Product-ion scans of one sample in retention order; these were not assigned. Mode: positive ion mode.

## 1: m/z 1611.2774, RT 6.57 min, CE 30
86.0965 10; 124.9995 5; 184.0734 100; 185.0762 6; 304.2314 3; 813.6817 4; 814.6837 4

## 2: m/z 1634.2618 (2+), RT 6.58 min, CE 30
76.8695 5; 86.0965 35; 146.9814 19; 184.0737 41; 304.2142 24; 652.5986 89; 653.6052 68; 712.5837 6; 776.5932 62; 777.5950 65; 809.6504 6; 835.1159 5; 835.6669 96; 836.6720 100

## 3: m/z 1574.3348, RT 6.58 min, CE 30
86.0965 12; 104.1064 2; 124.9997 5; 184.0734 100; 185.0770 6; 787.6658 6; 788.6667 5

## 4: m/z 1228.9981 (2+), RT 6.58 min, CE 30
86.0965 38; 146.9819 31; 626.5852 46; 627.5895 15; 652.6004 90; 653.6044 32; 750.5789 41; 751.5715 16; 776.5923 62; 777.5944 27; 809.6517 57; 810.6475 19; 835.6651 100; 836.6708 40

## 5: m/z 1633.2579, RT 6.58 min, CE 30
86.0965 28; 125.8646 4; 146.9814 17; 159.1094 4; 184.0730 25; 293.0075 4; 304.2283 11; 365.4445 4; 652.6008 79; 776.5900 52; 835.6676 100; 1138.9398 4; 1368.0953 5; 1567.7218 5

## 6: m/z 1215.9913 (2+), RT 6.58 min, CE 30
86.0965 39; 146.9821 35; 626.5842 100; 627.5892 32; 652.5991 50; 653.5999 19; 750.5744 76; 751.5883 26; 776.5912 33; 777.5873 18; 809.6511 100; 810.6537 35; 835.6651 61; 836.6626 27

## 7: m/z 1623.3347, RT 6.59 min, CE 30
86.0965 61; 146.9820 49; 626.5841 67; 627.5889 52; 652.6013 74; 653.6038 55; 750.5764 50; 751.5806 41; 776.5940 55; 777.5925 42; 809.6511 93; 810.6537 80; 835.6676 95; 836.6706 100

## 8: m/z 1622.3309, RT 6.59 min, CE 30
86.0965 41; 146.9817 31; 184.0732 10; 198.0885 4; 304.2296 4; 612.6050 3; 626.5845 64; 652.6007 65; 653.6037 3; 750.5750 51; 776.5914 44; 809.6512 90; 835.6668 100; 1622.3119 8

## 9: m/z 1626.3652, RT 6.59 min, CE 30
86.0964 14; 124.9999 7; 146.9817 2; 184.0733 100; 304.1993 2; 809.6532 3; 813.6880 10; 996.7539 2

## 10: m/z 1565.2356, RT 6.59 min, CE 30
86.0965 17; 86.7535 10; 137.0461 10; 146.9816 16; 184.0730 13; 225.3184 10; 304.1955 37; 590.4543 10; 626.5855 21; 652.6012 96; 750.5782 20; 776.5911 71; 809.6501 20; 835.6643 100

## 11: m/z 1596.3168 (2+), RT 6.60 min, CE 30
86.0965 24; 146.9820 17; 184.0739 20; 304.2007 15; 304.2366 7; 626.5845 74; 657.5782 8; 710.4932 6; 750.5759 67; 809.6501 100; 836.6614 5; 1596.3191 28; 2594.3318 5; 2778.0725 5

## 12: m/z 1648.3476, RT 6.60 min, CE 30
71.0728 4; 86.0966 46; 146.9826 28; 194.0530 4; 304.2271 15; 652.5992 100; 653.6047 64; 776.5914 42; 777.5927 42; 804.2925 5; 835.6633 99; 836.6685 86; 839.1430 4; 1024.4900 4

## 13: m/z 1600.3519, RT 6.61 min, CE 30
86.0962 10; 104.1067 2; 125.0003 6; 184.0733 100; 185.0770 2; 304.2199 8; 1354.0935 2

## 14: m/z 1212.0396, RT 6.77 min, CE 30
304.2081 6; 617.5114 100; 617.6306 2

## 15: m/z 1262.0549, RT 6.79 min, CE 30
304.2166 22; 598.3339 4; 648.4438 5; 667.5264 100; 710.2827 7; 964.5065 5

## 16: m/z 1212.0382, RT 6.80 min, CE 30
304.2184 6; 616.5614 3; 617.3921 2; 617.5093 100

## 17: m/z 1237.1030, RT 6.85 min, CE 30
304.2163 7; 616.5636 100; 642.5829 3; 643.5178 16

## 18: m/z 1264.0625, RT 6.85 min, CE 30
195.1467 3; 294.8932 3; 304.1918 7; 304.2292 9; 586.0911 4; 642.5736 20; 643.5243 100; 792.0972 3; 1155.8757 4

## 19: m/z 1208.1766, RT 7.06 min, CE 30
304.1952 2; 615.5795 100

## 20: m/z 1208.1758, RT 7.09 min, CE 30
615.5796 100

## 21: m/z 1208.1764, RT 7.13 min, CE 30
304.1995 5; 615.5788 100

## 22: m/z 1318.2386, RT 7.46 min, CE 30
304.2223 4; 670.6110 100

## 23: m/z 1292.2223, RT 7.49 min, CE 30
190.0966 2; 304.2172 9; 381.4418 2; 644.5956 47; 670.6099 100; 710.5883 3

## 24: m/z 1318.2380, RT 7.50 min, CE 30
670.6109 100

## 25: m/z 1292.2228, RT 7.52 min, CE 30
238.2475 2; 304.2045 9; 351.2403 2; 491.8160 2; 644.5960 53; 670.6106 100; 710.6536 3

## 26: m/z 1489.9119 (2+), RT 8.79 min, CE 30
278.9402 15; 300.9220 7; 304.2199 18; 461.2044 22; 571.1776 14; 593.1591 5; 597.1968 53; 619.1801 26; 711.8439 6; 873.4014 72; 899.4164 68; 1187.6776 8; 1209.6575 5; 1489.9071 100

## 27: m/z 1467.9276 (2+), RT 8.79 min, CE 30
81.0699 22; 95.0856 16; 198.9743 32; 278.9406 90; 296.9513 39; 304.2079 16; 461.2049 22; 573.4859 30; 599.5035 23; 851.4111 19; 869.4325 40; 877.4329 16; 895.4489 34; 1467.9255 100

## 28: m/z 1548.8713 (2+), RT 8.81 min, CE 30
232.2557 19; 304.2130 86; 461.2050 21; 597.1956 92; 619.1754 29; 873.4006 91; 874.4059 28; 899.4008 53; 900.4185 76; 1489.9008 24; 1490.8975 100; 1525.3719 20; 1789.5828 18; 2614.4446 18

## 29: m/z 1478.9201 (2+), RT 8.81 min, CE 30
198.9742 49; 278.9413 100; 304.1858 24; 304.2243 60; 461.2030 27; 597.1947 28; 873.3990 59; 874.3961 20; 899.4106 26; 900.4232 25; 1467.8973 22; 1468.9110 46; 1489.8978 45; 1490.8955 70

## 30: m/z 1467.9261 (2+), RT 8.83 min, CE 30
81.0699 28; 95.0856 25; 198.9740 36; 278.9407 97; 296.9517 46; 304.2117 13; 461.2040 24; 573.4869 30; 599.5043 36; 851.4194 23; 869.4322 41; 877.4382 21; 895.4481 38; 1467.9246 100

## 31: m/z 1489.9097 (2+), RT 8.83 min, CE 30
260.9308 10; 278.9412 15; 300.9239 12; 304.2004 9; 304.2367 4; 461.2039 20; 571.1774 15; 593.1663 4; 597.1965 45; 619.1765 30; 873.4048 62; 899.4176 62; 1209.6727 10; 1489.9094 100

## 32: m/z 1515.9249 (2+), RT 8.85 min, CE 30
260.9291 3; 278.9415 12; 300.9235 8; 304.2111 13; 461.2043 22; 597.1956 43; 619.1789 27; 711.9441 4; 797.4734 4; 877.4426 3; 899.4178 85; 1213.7029 5; 1235.6890 8; 1515.9247 100

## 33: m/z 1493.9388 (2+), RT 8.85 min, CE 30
81.0699 24; 95.0855 17; 124.9378 7; 198.9745 37; 278.9406 100; 296.9511 41; 304.2215 8; 461.2029 25; 597.1943 13; 599.5045 53; 741.4398 16; 877.4339 38; 895.4459 72; 1493.9440 96

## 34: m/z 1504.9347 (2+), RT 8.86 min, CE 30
198.9744 39; 278.9413 100; 304.1928 26; 461.2038 47; 597.1955 48; 599.5035 57; 619.1758 48; 895.4384 51; 899.4218 79; 900.4179 50; 1493.9252 38; 1494.9161 43; 1516.9163 100; 1517.9093 41

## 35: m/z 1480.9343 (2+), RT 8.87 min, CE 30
75.4897 17; 81.0701 23; 198.9729 22; 274.9694 31; 278.9400 100; 304.1903 29; 461.2043 22; 599.5016 63; 600.5135 20; 710.5387 21; 895.4500 26; 899.4142 18; 1467.9390 22; 1493.9076 28

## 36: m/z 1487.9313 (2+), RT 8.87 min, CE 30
81.0699 12; 290.9426 88; 304.2163 30; 473.2014 24; 557.1292 7; 591.1753 52; 599.5027 45; 609.1858 11; 871.4143 30; 889.4354 100; 1392.6306 8; 1487.9377 50; 1812.3025 9; 2277.2258 8

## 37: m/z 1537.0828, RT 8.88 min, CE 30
74.8664 6; 81.0699 11; 88.1122 100; 95.0860 9; 163.1051 7; 166.1962 7; 304.2138 37; 477.7750 7; 567.3466 8; 599.5029 100; 710.5373 9; 1507.2051 11

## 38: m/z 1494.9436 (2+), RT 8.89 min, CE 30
81.0700 30; 95.0857 23; 198.9744 31; 278.9408 94; 296.9512 45; 461.2048 20; 599.5031 100; 600.5069 35; 742.4437 11; 877.4371 21; 878.4385 23; 895.4471 40; 896.4488 40; 1494.9467 88

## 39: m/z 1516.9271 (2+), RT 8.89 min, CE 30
260.9303 11; 278.9408 14; 300.9215 9; 304.2125 13; 461.2055 26; 597.1958 55; 598.2009 21; 619.1805 27; 620.1783 10; 797.4722 5; 899.4198 77; 900.4205 62; 1236.6772 9; 1516.9272 100

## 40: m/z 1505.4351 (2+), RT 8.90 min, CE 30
81.0700 28; 198.9745 38; 278.9405 100; 461.2018 64; 597.1949 73; 599.5035 46; 619.1754 31; 895.4467 36; 899.4214 85; 900.4110 30; 1493.9240 42; 1494.9355 31; 1515.9332 45; 1516.9236 41

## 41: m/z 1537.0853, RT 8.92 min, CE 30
74.5731 10; 81.0700 19; 88.1121 100; 95.0852 12; 204.7167 11; 304.2005 35; 304.6165 9; 599.5019 20; 600.5082 30; 710.5438 14; 892.2057 10; 997.7065 9; 1173.7456 13; 1283.7151 10

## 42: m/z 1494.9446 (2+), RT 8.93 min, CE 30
81.0699 29; 95.0857 24; 198.9744 37; 278.9406 100; 296.9507 44; 461.2046 20; 599.5031 82; 600.5066 39; 741.4464 12; 877.4359 28; 878.4382 26; 895.4492 53; 896.4507 39; 1494.9471 96

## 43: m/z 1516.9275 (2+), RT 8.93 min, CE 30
198.9750 7; 278.9398 18; 300.9234 12; 304.1968 9; 461.2032 25; 597.1964 54; 598.2023 19; 619.1780 28; 620.1801 9; 899.4170 68; 900.4203 53; 1235.6788 8; 1236.6882 9; 1516.9241 100

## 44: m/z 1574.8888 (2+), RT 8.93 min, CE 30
167.6722 12; 168.0131 12; 188.9053 12; 199.7558 13; 278.9402 18; 304.2154 52; 461.2016 16; 597.1901 75; 619.1852 17; 709.7988 12; 899.4189 100; 900.4180 67; 1516.8982 47; 1574.8789 26

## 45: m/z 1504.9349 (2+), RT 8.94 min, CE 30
81.0700 29; 198.9753 33; 278.9406 100; 296.9512 36; 461.2019 46; 597.1972 68; 599.5039 52; 619.1751 38; 895.4525 44; 899.4174 99; 900.4233 37; 1493.9480 42; 1515.9204 48; 1516.9436 39

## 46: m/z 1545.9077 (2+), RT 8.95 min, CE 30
80.9476 17; 188.8984 14; 198.9741 15; 304.2099 64; 340.5701 14; 436.3111 15; 461.2009 58; 597.1938 54; 651.2554 15; 899.4149 100; 900.4175 56; 1515.9092 48; 1516.9020 51; 2807.0730 15

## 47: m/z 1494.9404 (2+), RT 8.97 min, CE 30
81.0700 24; 95.0854 20; 198.9741 29; 278.9405 86; 296.9512 36; 461.2047 15; 599.5036 52; 600.5065 39; 626.5203 14; 877.4388 21; 878.4409 22; 895.4445 37; 896.4465 40; 1494.9469 100

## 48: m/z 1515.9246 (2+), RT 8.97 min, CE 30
260.9303 9; 278.9400 12; 300.9217 9; 304.1877 5; 304.2279 6; 461.2024 27; 597.1971 58; 619.1780 28; 797.4557 7; 877.4314 8; 899.4179 100; 1213.6897 4; 1235.6750 9; 1515.9232 71

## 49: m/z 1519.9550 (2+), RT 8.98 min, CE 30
81.0697 20; 95.0854 18; 198.9742 33; 278.9403 100; 296.9508 38; 304.2145 23; 461.2038 19; 599.4980 20; 625.5168 29; 877.4299 17; 895.4525 29; 903.4474 9; 921.4658 29; 1519.9502 77

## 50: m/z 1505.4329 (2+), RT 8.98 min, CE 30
198.9742 22; 278.9412 100; 296.9515 22; 304.2058 61; 461.2033 50; 597.1994 67; 599.5034 49; 619.1790 37; 877.4285 41; 895.4363 56; 899.4194 90; 1493.9143 45; 1515.9244 57; 1516.9093 41

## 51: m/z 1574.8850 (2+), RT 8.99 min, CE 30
304.1875 29; 304.2278 48; 380.2881 15; 461.2063 16; 597.1909 100; 619.1718 23; 712.3014 24; 899.4166 73; 900.4090 65; 1516.9109 79; 1574.8698 90; 1707.0223 14; 1942.3781 20; 2818.6238 17

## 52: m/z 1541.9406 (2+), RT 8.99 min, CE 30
278.9418 7; 300.9224 8; 304.2198 22; 461.2043 22; 487.2241 11; 597.1975 53; 619.1755 28; 623.2086 10; 645.1928 7; 899.4100 47; 925.4338 72; 1239.7133 7; 1261.6963 8; 1541.9456 100

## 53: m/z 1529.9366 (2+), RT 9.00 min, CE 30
198.9745 13; 278.9400 37; 300.9254 15; 304.2034 40; 461.1998 38; 597.1957 87; 619.1744 43; 899.4155 100; 900.4153 43; 925.4358 35; 1473.3323 12; 1515.9097 14; 1516.9116 13; 1542.9120 17

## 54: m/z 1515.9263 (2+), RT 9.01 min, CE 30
198.9752 4; 278.9397 16; 300.9229 5; 304.2174 13; 461.2043 23; 597.1970 53; 619.1749 23; 797.4646 5; 899.2316 4; 899.4177 84; 1213.6877 4; 1235.6661 6; 1515.9258 100; 1647.6237 4

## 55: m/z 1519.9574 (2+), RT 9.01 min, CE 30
81.0699 20; 95.0857 10; 198.9737 35; 278.9403 84; 296.9505 29; 304.2070 25; 461.2051 20; 597.1953 9; 599.5039 31; 625.5172 26; 877.4315 16; 895.4545 40; 921.4670 38; 1519.9543 100

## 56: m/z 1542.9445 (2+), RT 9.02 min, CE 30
278.9408 19; 300.9235 21; 304.2078 26; 461.2049 26; 597.2009 43; 598.1984 11; 619.1761 25; 623.2151 11; 645.1870 10; 899.4199 34; 900.4139 34; 925.4290 32; 926.4350 36; 1542.9426 100

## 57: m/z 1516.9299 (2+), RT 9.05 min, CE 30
168.8696 5; 260.9302 9; 278.9409 18; 304.2162 28; 461.2053 24; 597.1947 39; 598.1964 22; 619.1792 27; 899.4117 51; 900.4216 44; 907.5027 7; 1516.9247 100

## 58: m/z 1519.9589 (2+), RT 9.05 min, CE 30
81.0700 18; 93.0701 9; 95.0859 11; 198.9749 33; 278.9405 100; 296.9513 35; 304.2176 22; 461.2033 9; 599.5007 22; 877.4306 7; 895.4468 32; 903.4363 17; 921.4580 31; 1519.9597 82

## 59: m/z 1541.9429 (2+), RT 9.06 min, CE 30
93.8861 6; 278.9422 9; 304.2237 26; 461.2039 13; 487.2149 7; 597.1926 30; 619.1743 23; 623.2067 13; 710.5028 7; 899.4200 46; 910.5059 7; 925.4317 58; 1261.6970 13; 1541.9426 100

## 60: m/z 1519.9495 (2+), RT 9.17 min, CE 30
81.0699 8; 198.9751 12; 278.9410 51; 296.9516 21; 304.2127 25; 461.1998 13; 597.2005 8; 601.5108 10; 625.5231 9; 879.4420 7; 899.4114 8; 901.4221 12; 903.4559 9; 1519.9578 100

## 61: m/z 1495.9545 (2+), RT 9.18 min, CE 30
81.0700 18; 95.0854 13; 198.9745 30; 278.9408 71; 296.9519 32; 304.1948 9; 461.2030 14; 599.5039 27; 601.5196 25; 877.4339 23; 879.4481 18; 895.4500 34; 897.4652 30; 1495.9542 100

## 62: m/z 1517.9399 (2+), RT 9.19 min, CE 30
260.9305 5; 278.9414 13; 300.9213 5; 304.2171 11; 461.2052 15; 463.2205 5; 597.1981 34; 599.2117 13; 619.1741 17; 621.1908 6; 899.4202 49; 901.4322 39; 1237.6868 9; 1517.9419 100

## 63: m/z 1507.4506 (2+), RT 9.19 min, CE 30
198.9740 37; 278.9417 100; 304.1889 18; 304.2292 23; 461.2025 18; 597.1938 40; 601.5184 21; 710.5397 18; 897.4582 21; 899.4130 59; 901.4294 47; 1495.9548 17; 1517.9396 68; 1518.9301 48

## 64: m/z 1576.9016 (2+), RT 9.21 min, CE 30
198.9747 21; 223.7935 19; 278.9402 22; 304.2162 78; 371.4240 23; 597.1938 78; 599.2111 31; 710.5396 33; 899.4152 96; 900.4167 35; 901.4273 76; 902.4344 35; 1518.9374 37; 1576.8875 100

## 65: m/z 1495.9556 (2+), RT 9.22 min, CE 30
81.0700 28; 95.0856 20; 109.1014 13; 198.9741 38; 278.9408 100; 296.9515 47; 461.2030 21; 599.5040 34; 601.5175 34; 877.4375 21; 879.4526 22; 895.4480 43; 897.4636 36; 1495.9586 97

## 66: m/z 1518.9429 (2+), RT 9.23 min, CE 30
260.9302 9; 278.9407 23; 300.9232 11; 461.2049 19; 597.1960 40; 598.2037 12; 599.2128 17; 619.1771 18; 621.1942 10; 899.4152 38; 900.4235 30; 901.4379 34; 902.4402 31; 1518.9419 100

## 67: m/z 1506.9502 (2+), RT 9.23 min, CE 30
198.9742 30; 278.9406 100; 296.9510 32; 461.2019 34; 597.1932 40; 599.2074 28; 599.5016 28; 601.5120 25; 899.4200 43; 901.4445 44; 1495.9368 29; 1496.9451 41; 1517.9373 36; 1518.9365 63

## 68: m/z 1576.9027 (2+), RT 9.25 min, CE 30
182.9459 15; 278.9412 23; 304.1960 66; 304.2386 25; 461.2087 17; 597.1940 64; 599.2130 24; 711.9032 19; 899.4144 73; 900.4210 28; 901.4243 63; 902.4348 49; 910.9402 17; 1518.9601 100

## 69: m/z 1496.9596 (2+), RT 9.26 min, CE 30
81.0699 21; 95.0856 18; 198.9742 30; 278.9406 85; 296.9505 36; 599.5036 28; 600.5120 15; 601.5174 24; 602.5202 13; 895.4450 24; 896.4537 18; 897.4598 22; 898.4618 20; 1496.9630 100

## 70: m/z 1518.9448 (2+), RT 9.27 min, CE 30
260.9304 9; 278.9409 23; 461.2048 21; 463.2209 9; 597.1972 39; 598.1978 13; 599.2124 19; 619.1774 22; 621.1953 12; 899.4204 50; 900.4201 35; 901.4359 45; 902.4359 30; 1518.9457 100

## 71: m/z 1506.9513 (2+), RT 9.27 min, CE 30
198.9744 34; 278.9407 100; 296.9511 41; 304.2203 37; 461.2035 32; 597.1979 53; 599.5007 31; 619.1781 35; 895.4472 43; 899.4130 58; 901.4276 49; 1495.9497 54; 1517.9381 75; 1518.9250 47

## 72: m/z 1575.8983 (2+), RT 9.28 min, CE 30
76.6759 14; 131.2626 12; 278.9426 15; 304.1987 49; 461.1978 15; 597.1961 84; 599.2086 27; 619.1738 23; 899.4127 81; 901.4269 85; 1513.8386 14; 1517.9233 100; 1575.9048 92; 1687.3751 14

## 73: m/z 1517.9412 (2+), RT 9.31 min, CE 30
278.9406 17; 300.9215 9; 304.2097 16; 461.2048 21; 463.2168 6; 597.1949 45; 599.2078 23; 619.1796 25; 621.1917 11; 899.4196 66; 901.4355 61; 1215.7122 6; 1237.6849 11; 1517.9447 100

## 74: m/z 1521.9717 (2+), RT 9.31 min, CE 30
81.0698 27; 95.0854 11; 198.9739 42; 278.9409 100; 296.9510 34; 304.1971 15; 461.2027 12; 599.5027 9; 601.5152 9; 627.5326 10; 877.4135 9; 895.4355 12; 921.4502 13; 1521.9799 89

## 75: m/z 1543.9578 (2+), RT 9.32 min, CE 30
260.9320 6; 278.9403 7; 300.9230 9; 304.2151 26; 461.2056 7; 597.1956 21; 599.2122 6; 619.1770 17; 712.6043 7; 899.4158 7; 901.4321 23; 925.4284 26; 927.4427 25; 1543.9645 100

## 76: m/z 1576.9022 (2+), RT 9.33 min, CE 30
83.4955 27; 121.8965 25; 278.9401 29; 304.2003 85; 394.3896 27; 597.1959 94; 619.1704 32; 641.0436 26; 899.4137 46; 900.4185 33; 901.4260 47; 902.4406 38; 1518.9166 100; 3041.2046 26

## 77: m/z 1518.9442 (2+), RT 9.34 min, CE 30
278.9403 23; 300.9210 8; 304.2246 10; 461.2042 21; 463.2194 7; 597.1951 37; 598.1993 10; 599.2066 17; 619.1744 18; 899.4121 30; 900.4213 36; 901.4382 38; 902.4359 24; 1518.9451 100

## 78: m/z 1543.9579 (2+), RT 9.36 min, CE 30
278.9395 9; 300.9239 8; 304.2148 26; 461.2027 10; 597.1943 31; 599.2108 10; 619.1770 19; 899.4218 21; 901.4274 33; 925.4276 29; 927.4402 28; 1342.9091 9; 1543.9617 100; 2911.2297 8

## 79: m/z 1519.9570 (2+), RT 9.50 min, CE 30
260.9297 7; 278.9403 15; 300.9255 6; 304.1976 17; 461.2094 6; 463.2187 21; 597.1953 16; 599.2112 40; 621.1901 21; 711.9786 5; 799.4769 5; 901.4366 100; 1519.9537 85; 1674.3073 5

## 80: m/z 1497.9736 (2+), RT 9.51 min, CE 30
81.0700 19; 95.0856 19; 109.1013 7; 198.9744 28; 278.9406 92; 296.9516 36; 304.1916 9; 304.2312 7; 461.2015 12; 601.5192 53; 743.4589 17; 879.4467 30; 897.4658 55; 1497.9762 100

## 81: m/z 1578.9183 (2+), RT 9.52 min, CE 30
118.7541 16; 189.9113 14; 278.9391 25; 304.2065 73; 313.9246 18; 463.2200 21; 599.2133 36; 621.1966 26; 710.5049 20; 774.1112 17; 901.4272 79; 902.4343 88; 1520.9612 100; 1578.8949 70

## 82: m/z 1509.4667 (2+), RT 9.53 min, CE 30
95.0859 15; 198.9735 33; 278.9391 100; 296.9523 15; 304.2203 36; 463.2152 14; 599.2108 33; 601.5193 48; 901.4378 58; 902.4326 31; 1497.9568 15; 1498.9808 16; 1519.9545 40; 1520.9441 38

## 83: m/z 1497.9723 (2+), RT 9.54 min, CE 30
81.0699 14; 83.0855 10; 95.0856 17; 198.9742 30; 278.9411 78; 296.9507 43; 304.2065 14; 461.2036 11; 463.2192 11; 601.5185 47; 743.4514 10; 879.4491 33; 897.4617 58; 1497.9767 100

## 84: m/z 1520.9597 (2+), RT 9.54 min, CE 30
260.9316 7; 278.9408 17; 300.9240 8; 304.2239 5; 461.2079 9; 463.2181 14; 597.1988 18; 599.2104 30; 600.2195 12; 619.1811 10; 621.1948 16; 901.4332 59; 902.4373 52; 1520.9592 100

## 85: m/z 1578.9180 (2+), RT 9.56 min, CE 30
198.9726 14; 278.9392 17; 304.1954 38; 463.2223 16; 597.1951 14; 599.2078 37; 600.2140 13; 621.1876 19; 710.5308 11; 901.4375 100; 902.4341 74; 1520.9510 73; 1578.9288 74; 3070.2974 15

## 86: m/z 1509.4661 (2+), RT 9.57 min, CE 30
278.9401 100; 296.9518 32; 304.1921 33; 463.2202 31; 597.1959 17; 599.2092 18; 601.5137 19; 897.4485 42; 901.4344 78; 902.4418 25; 1497.9655 39; 1498.9624 32; 1519.9213 50; 1520.9352 32

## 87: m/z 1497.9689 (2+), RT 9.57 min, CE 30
81.0700 18; 95.0855 11; 109.1012 11; 198.9744 27; 278.9404 80; 296.9518 31; 461.2074 8; 463.2184 9; 601.5194 42; 628.5381 9; 743.4542 14; 879.4490 37; 897.4621 54; 1497.9714 100

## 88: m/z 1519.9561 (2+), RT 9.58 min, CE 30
278.9398 18; 300.9231 9; 304.1955 10; 461.2030 4; 463.2215 15; 597.1950 23; 599.2119 36; 619.1768 9; 621.1898 21; 899.4226 5; 901.4333 86; 903.4431 12; 1239.7225 7; 1519.9561 100

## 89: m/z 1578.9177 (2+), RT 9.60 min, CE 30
157.6036 14; 278.9388 15; 304.2058 58; 461.2006 14; 597.1954 19; 599.2074 26; 650.9335 13; 901.4450 100; 902.4324 76; 1127.6245 13; 1519.9355 19; 1520.9805 90; 1568.3713 15; 1578.9208 98

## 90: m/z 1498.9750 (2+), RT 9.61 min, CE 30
81.0700 16; 95.0854 15; 198.9740 26; 278.9411 71; 296.9520 34; 304.1954 16; 463.2177 8; 601.5190 29; 602.5203 21; 879.4399 17; 880.4525 14; 897.4612 28; 898.4664 29; 1498.9846 100

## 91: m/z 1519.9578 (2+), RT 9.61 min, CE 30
278.9411 17; 300.9225 8; 304.1932 7; 461.2036 12; 463.2206 14; 597.1964 17; 599.2139 30; 619.1763 12; 621.1988 17; 899.4243 9; 901.4354 74; 903.4442 10; 1239.7104 6; 1519.9532 100

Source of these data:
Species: Homo sapiens
Instrument: Thermo Q Exactive HF hybrid Orbitrap
Genotype: HADHA mutant
Method: reversed phase C18, positive mode
Mass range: highmz
Material: iPSC-derived cardiomyocytes
Time: 6 days
Treatment: fatty acid supplementation
Dataset: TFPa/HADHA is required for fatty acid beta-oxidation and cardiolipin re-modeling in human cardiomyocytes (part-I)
